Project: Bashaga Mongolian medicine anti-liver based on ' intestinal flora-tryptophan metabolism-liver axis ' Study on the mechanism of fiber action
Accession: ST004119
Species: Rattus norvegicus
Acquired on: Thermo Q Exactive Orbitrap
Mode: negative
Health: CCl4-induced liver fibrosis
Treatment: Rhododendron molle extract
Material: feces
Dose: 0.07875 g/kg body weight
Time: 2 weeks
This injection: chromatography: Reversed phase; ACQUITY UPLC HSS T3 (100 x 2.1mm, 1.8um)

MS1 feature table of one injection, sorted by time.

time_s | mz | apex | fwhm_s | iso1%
147 | 209.0121 | 6.7e4 | 11 | -
147 | 596.2308 | 6.7e4 | 9 | -
147 | 264.1452 | 6.3e4 | 7 | -
147 | 337.0711 | 6.3e4 | 11 | -
147 | 497.1991 | 6.3e4 | 7 | -
147 | 230.9709 | 6.1e4 | 9 | -
147 | 244.9390 | 5.9e4 | 11 | -
147 | 217.1189 | 5.7e4 | 7 | -
147 | 139.0503 | 5.6e4 | 9 | -
147 | 335.1460 | 5.2e4 | 13 | -
147 | 163.0060 | 5.1e4 | 11 | -
147 | 312.0545 | 4.9e4 | 9 | -
147 | 388.0453 | 4.6e4 | 15 | -
147 | 283.9981 | 4.4e4 | 11 | -
147 | 519.1565 | 4.4e4 | 7 | -
147 | 116.9232 | 4.2e4 | 65 | -
147 | 318.1308 | 4.1e4 | 9 | -
147 | 166.9953 | 3.6e4 | 9 | -
147 | 200.9488 | 3.5e4 | 9 | -
147 | 485.1511 | 3.4e4 | 7 | -
147 | 188.0557 | 3.3e4 | 7 | -
147 | 341.1089 | 3.3e4 | 15 | -
147 | 435.1984 | 3.2e4 | 15 | -
147 | 234.0072 | 3.0e4 | 17 | -
147 | 351.1154 | 3.0e4 | 9 | -
147 | 503.1619 | 3.0e4 | 15 | -
147 | 333.1304 | 2.9e4 | 13 | -
147 | 125.0345 | 2.8e4 | 9 | -
150 | 218.9818 | 1.3e5 | 9 | -
150 | 231.9313 | 1.2e5 | 84 | -
150 | 171.9461 | 8.7e4 | 9 | -
150 | 262.1295 | 7.7e4 | 13 | -
150 | 188.9484 | 7.1e4 | 9 | -
150 | 251.0771 | 7.0e4 | 15 | -
150 | 305.1355 | 5.7e4 | 19 | -
150 | 215.1144 | 5.3e4 | 9 | -
150 | 149.0445 | 4.6e4 | 7 | -
150 | 204.9928 | 4.2e4 | 11 | -
150 | 250.0389 | 3.0e4 | 11 | -
152 | 213.8883 | 5.1e4 | 17 | -
152 | 235.9721 | 4.6e4 | 9 | -
152 | 202.9772 | 3.7e4 | 11 | -
152 | 261.1456 | 2.9e4 | 9 | -
154 | 205.0283 | 8.4e4 | 13 | -
154 | 280.1037 | 8.0e4 | 11 | -
154 | 640.2564 | 4.3e4 | 9 | -
156 | 275.1250 | 1.3e5 | 19 | -
156 | 148.0427 | 1.2e5 | 11 | -
156 | 173.9253 | 1.1e5 | 67 | -
156 | 129.9352 | 6.7e4 | 68 | -
156 | 278.0016 | 4.5e4 | 8 | -
156 | 163.9404 | 4.1e4 | 50 | -
156 | 223.9635 | 3.4e4 | 17 | -
156 | 233.9305 | 3.2e4 | 28 | -
158 | 122.0235 | 4.6e5 | 8 | -
158 | 161.9126 | 2.6e5 | 54 | -
158 | 174.0399 | 2.3e5 | 13 | -
158 | 259.8776 | 2.0e5 | 8 | -
158 | 232.8584 | 1.8e5 | 11 | -
158 | 261.8509 | 1.8e5 | 50 | 13
158 | 252.9161 | 1.5e5 | 52 | -
158 | 175.0716 | 1.4e5 | 11 | -
158 | 102.9475 | 1.4e5 | 69 | -
158 | 224.9208 | 1.2e5 | 56 | -
158 | 221.9498 | 1.2e5 | 11 | -
158 | 231.8823 | 1.1e5 | 8 | -
158 | 293.9742 | 1.0e5 | 11 | -
158 | 132.0655 | 8.0e4 | 11 | -
158 | 284.9578 | 7.9e4 | 8 | -
158 | 242.8872 | 7.2e4 | 13 | -
158 | 225.8969 | 7.1e4 | 56 | -
158 | 240.9236 | 6.7e4 | 8 | -
158 | 143.0452 | 6.5e4 | 8 | -
158 | 189.8653 | 6.2e4 | 52 | -
158 | 309.8562 | 6.0e4 | 45 | -
158 | 269.9065 | 5.5e4 | 11 | -
158 | 162.8925 | 5.2e4 | 71 | -
158 | 148.9178 | 4.9e4 | 65 | -
158 | 152.8940 | 4.4e4 | 13 | -
158 | 256.0039 | 4.1e4 | 8 | -
158 | 217.8603 | 4.1e4 | 52 | -
158 | 273.9660 | 4.0e4 | 8 | -
158 | 175.9586 | 3.6e4 | 65 | -
158 | 316.7783 | 3.5e4 | 50 | -
158 | 190.0128 | 3.5e4 | 26 | -
158 | 200.8581 | 3.3e4 | 48 | -
158 | 256.8462 | 3.3e4 | 26 | -
158 | 205.9352 | 3.2e4 | 58 | -
158 | 257.8563 | 3.0e4 | 54 | -
160 | 207.9306 | 5.0e5 | 56 | -
160 | 272.0889 | 1.5e5 | 15 | -
160 | 146.9224 | 1.1e5 | 77 | -
160 | 352.8537 | 1.1e5 | 21 | -
160 | 202.9408 | 6.6e4 | 48 | -
160 | 262.8582 | 5.6e4 | 54 | -
160 | 365.8840 | 4.2e4 | 26 | -
160 | 159.8929 | 4.0e4 | 63 | -
160 | 145.9226 | 3.7e4 | 32 | -
160 | 154.9318 | 3.3e4 | 24 | -
160 | 231.8944 | 3.2e4 | 28 | -
